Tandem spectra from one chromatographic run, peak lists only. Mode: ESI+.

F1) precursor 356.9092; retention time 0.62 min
strong (>30%): 90.977 220.934 288.922
medium (5-30%): 287.886
weak (<5%): 88.060 284.347 311.006 315.885 320.858 333.853

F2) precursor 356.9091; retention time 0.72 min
strong (>30%): 90.977 220.934 288.922
weak (<5%): 287.885 305.896 315.885

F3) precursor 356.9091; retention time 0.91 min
strong (>30%): 90.977 220.934 288.922
medium (5-30%): 287.885
weak (<5%): 305.857 308.688 308.745 308.777 315.886 333.853

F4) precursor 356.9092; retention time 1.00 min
strong (>30%): 90.977 220.934 288.922
medium (5-30%): 287.885
weak (<5%): 114.981 209.151 288.953 292.334 308.675 308.734 308.766

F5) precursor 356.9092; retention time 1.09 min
strong (>30%): 90.977 220.934 288.922
medium (5-30%): 287.886
weak (<5%): 80.948 305.894 315.882

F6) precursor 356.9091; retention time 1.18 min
strong (>30%): 90.977 220.934 288.922
medium (5-30%): 287.884
weak (<5%): 81.936 238.944 315.884

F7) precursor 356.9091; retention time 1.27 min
strong (>30%): 90.977 220.934 288.922
medium (5-30%): 287.886
weak (<5%): 158.964 188.193 308.665 315.885

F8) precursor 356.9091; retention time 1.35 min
strong (>30%): 90.977 220.934 288.922
weak (<5%): 287.883 315.882

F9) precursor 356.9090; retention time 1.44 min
strong (>30%): 90.977 220.934 288.922
weak (<5%): 287.884 320.117 333.851

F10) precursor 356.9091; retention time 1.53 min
strong (>30%): 90.977 220.934 288.921
weak (<5%): 80.938 287.885 315.887

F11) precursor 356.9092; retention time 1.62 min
strong (>30%): 90.977 220.934 288.922
medium (5-30%): 287.884
weak (<5%): 109.917 158.964 315.886

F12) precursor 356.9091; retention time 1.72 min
strong (>30%): 90.977 220.934 288.922
medium (5-30%): 287.884
weak (<5%): 99.979 128.856 158.964 166.871 283.246 302.980 315.884 333.853

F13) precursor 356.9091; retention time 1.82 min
strong (>30%): 90.977 220.934 288.922
medium (5-30%): 287.885
weak (<5%): 333.851

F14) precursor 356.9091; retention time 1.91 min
strong (>30%): 90.977 220.934 288.922
medium (5-30%): 287.885
weak (<5%): 102.008 158.964 277.002 314.744 315.887

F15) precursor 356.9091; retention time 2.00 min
strong (>30%): 90.977 220.934 288.922
medium (5-30%): 287.885
weak (<5%): 305.859 305.894 315.884 333.854

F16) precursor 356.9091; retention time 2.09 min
strong (>30%): 90.977 220.934 288.922
medium (5-30%): 287.885
weak (<5%): 84.960 151.826 238.943

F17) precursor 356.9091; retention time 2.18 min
strong (>30%): 90.977 220.934 288.922
medium (5-30%): 287.885
weak (<5%): 98.056 238.942 315.887

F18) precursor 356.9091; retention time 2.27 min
strong (>30%): 90.977 220.934 288.922
medium (5-30%): 287.884
weak (<5%): 158.964 240.950 266.993 305.895 325.652 333.849 341.904

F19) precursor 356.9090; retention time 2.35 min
strong (>30%): 90.977 220.934 288.922
medium (5-30%): 287.885
weak (<5%): 153.107 156.201 333.851

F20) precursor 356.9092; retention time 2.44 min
strong (>30%): 90.977 220.934 288.922
medium (5-30%): 287.884
weak (<5%): 98.935 109.861 285.692 288.954 305.858 305.894 315.881 333.852

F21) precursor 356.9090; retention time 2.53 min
strong (>30%): 90.977 220.934 288.921
weak (<5%): 191.165 287.885 305.895

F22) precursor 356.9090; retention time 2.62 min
strong (>30%): 90.977 220.935 288.922
medium (5-30%): 287.886
weak (<5%): 220.957 237.227 248.201

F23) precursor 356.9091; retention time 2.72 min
strong (>30%): 90.977 220.934 288.922
weak (<5%): 287.884 294.225

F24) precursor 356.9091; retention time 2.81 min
strong (>30%): 90.977 220.934 288.922
medium (5-30%): 287.885
weak (<5%): 120.947 158.964 207.249 315.884

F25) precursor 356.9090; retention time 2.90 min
strong (>30%): 90.977 220.934 288.922
weak (<5%): 158.965 287.884 305.896

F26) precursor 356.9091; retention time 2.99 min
strong (>30%): 90.977 220.934 288.922
medium (5-30%): 287.884
weak (<5%): 305.897

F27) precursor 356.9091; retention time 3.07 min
strong (>30%): 90.977 220.934 288.922
weak (<5%): 158.965 287.884

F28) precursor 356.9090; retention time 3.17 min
strong (>30%): 90.977 220.934 288.922
medium (5-30%): 287.885
weak (<5%): 333.852

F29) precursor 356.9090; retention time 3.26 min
strong (>30%): 90.977 220.934 288.922
medium (5-30%): 287.884
weak (<5%): 158.964 333.851

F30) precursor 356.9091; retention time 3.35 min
strong (>30%): 90.977 220.934 288.922
medium (5-30%): 287.885
weak (<5%): 315.885

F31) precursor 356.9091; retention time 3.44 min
strong (>30%): 90.977 220.934 288.922
weak (<5%): 287.885

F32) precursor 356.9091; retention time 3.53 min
strong (>30%): 90.977 220.934 288.922
weak (<5%): 287.885

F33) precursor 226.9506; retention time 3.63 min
strong (>30%): 204.018 222.028
medium (5-30%): 90.977 140.002 158.012 176.023 186.007
weak (<5%): 121.992 142.017 158.964 158.996 160.028 163.003 167.997 177.007

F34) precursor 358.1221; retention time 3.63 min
strong (>30%): 192.024 340.113 358.123
medium (5-30%): 174.014 174.998 211.070 312.118
weak (<5%): 93.070 121.101 146.019 147.003 164.030 199.070 210.035 228.097 296.123

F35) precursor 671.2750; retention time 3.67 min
strong (>30%): 340.113 358.123
medium (5-30%): 174.014 192.024 318.131
weak (<5%): 174.998 199.070 211.070 214.006 228.097 312.118 336.142 380.106

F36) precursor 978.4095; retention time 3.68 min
strong (>30%): 204.018 222.028 352.107 370.117 629.238 647.249 665.259
medium (5-30%): 140.002 158.012 186.007
weak (<5%): 148.061 167.997 176.023 227.034 306.101 324.111 334.096 388.127 393.132 463.137 481.150

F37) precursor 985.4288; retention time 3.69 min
strong (>30%): 340.113 358.124 359.127
medium (5-30%): 192.024 214.006 318.131 319.136 336.141 341.116 380.105
weak (<5%): 91.920 93.071 146.192 161.022 174.014 174.998 193.028 314.160 337.145 381.107 671.266 672.272 693.253

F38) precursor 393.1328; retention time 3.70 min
strong (>30%): 204.018 222.028
medium (5-30%): 140.002 158.012 186.007 352.106 370.117
weak (<5%): 142.018 167.997 176.023 227.034 306.101 324.111 393.134

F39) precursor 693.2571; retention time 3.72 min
strong (>30%): 214.006 380.105
medium (5-30%): 318.131 336.143 362.095
weak (<5%): 174.998 228.097 340.113 358.124 402.086 693.257

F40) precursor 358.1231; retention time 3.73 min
strong (>30%): 192.024 340.113 358.123
medium (5-30%): 174.014 174.998 211.070
weak (<5%): 146.019 147.003 199.070 228.097 296.122 312.117

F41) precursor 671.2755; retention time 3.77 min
strong (>30%): 340.113 358.124
medium (5-30%): 192.024
weak (<5%): 111.007 121.871 122.901 144.115 174.014 174.998 199.071 199.952 262.924 312.118 318.132 362.161 600.699

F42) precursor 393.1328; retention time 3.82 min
strong (>30%): 204.018 222.028
medium (5-30%): 140.002 158.012 186.007 352.106 370.117
weak (<5%): 142.017 158.996 160.027 167.997 176.023 227.034 245.043 256.906 306.102 324.110 393.132

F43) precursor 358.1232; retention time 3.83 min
strong (>30%): 192.024 340.113 358.124
medium (5-30%): 174.014 174.998
weak (<5%): 146.019 147.003 199.070 211.071 228.097 296.123 312.118

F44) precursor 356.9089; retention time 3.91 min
strong (>30%): 90.977 220.934 288.922
medium (5-30%): 287.884
weak (<5%): 158.965 295.847 305.683 305.893

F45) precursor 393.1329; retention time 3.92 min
strong (>30%): 204.018 222.028
medium (5-30%): 140.002 158.012 186.007 352.107 370.117
weak (<5%): 90.977 167.996 176.023 194.934 227.034 256.906 274.915 306.102 324.893 388.126 393.133

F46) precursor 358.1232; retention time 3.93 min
strong (>30%): 192.024 340.113 358.124
medium (5-30%): 174.014 174.998 211.071
weak (<5%): 90.977 132.003 146.019 147.002 199.071 228.097 296.124 312.119

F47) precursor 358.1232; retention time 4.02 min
strong (>30%): 192.024 340.113 358.123
medium (5-30%): 174.014 174.998 211.071
weak (<5%): 90.977 146.019 147.003 199.070 220.935 221.938 228.097 312.117

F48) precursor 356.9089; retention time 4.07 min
strong (>30%): 90.977 220.934 288.922
weak (<5%): 166.988 287.884

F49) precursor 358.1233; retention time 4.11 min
strong (>30%): 192.024 340.113 358.123
medium (5-30%): 174.014 174.998
weak (<5%): 90.976 144.015 146.018 147.002 199.070 211.071 221.938 228.097 248.901 296.124 312.117

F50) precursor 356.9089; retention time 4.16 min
strong (>30%): 90.977 220.934 288.922
weak (<5%): 158.964 238.945 287.885

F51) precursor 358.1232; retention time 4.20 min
strong (>30%): 192.024 340.113 358.124
medium (5-30%): 174.014 174.998
weak (<5%): 90.975 146.018 147.002 199.071 211.071 220.932 221.937 228.097 312.117

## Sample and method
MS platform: Q Exactive
Study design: Non-targeted metabolomics of cell extracts from several Pseudo-nitzschia diatom species, compared with standards of domoic acid related compounds. The design compares species, with one extract per species.
Sample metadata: method: Q Exactive, positive mode, top5 DDA; material: standard 7-carboxy-L-NGG; run type: standard
Dataset: Pseudonitzschia Cell Extracts 191228
Keywords: Pseudo-Nitzschia, Metabolomics, GNPS
Accession: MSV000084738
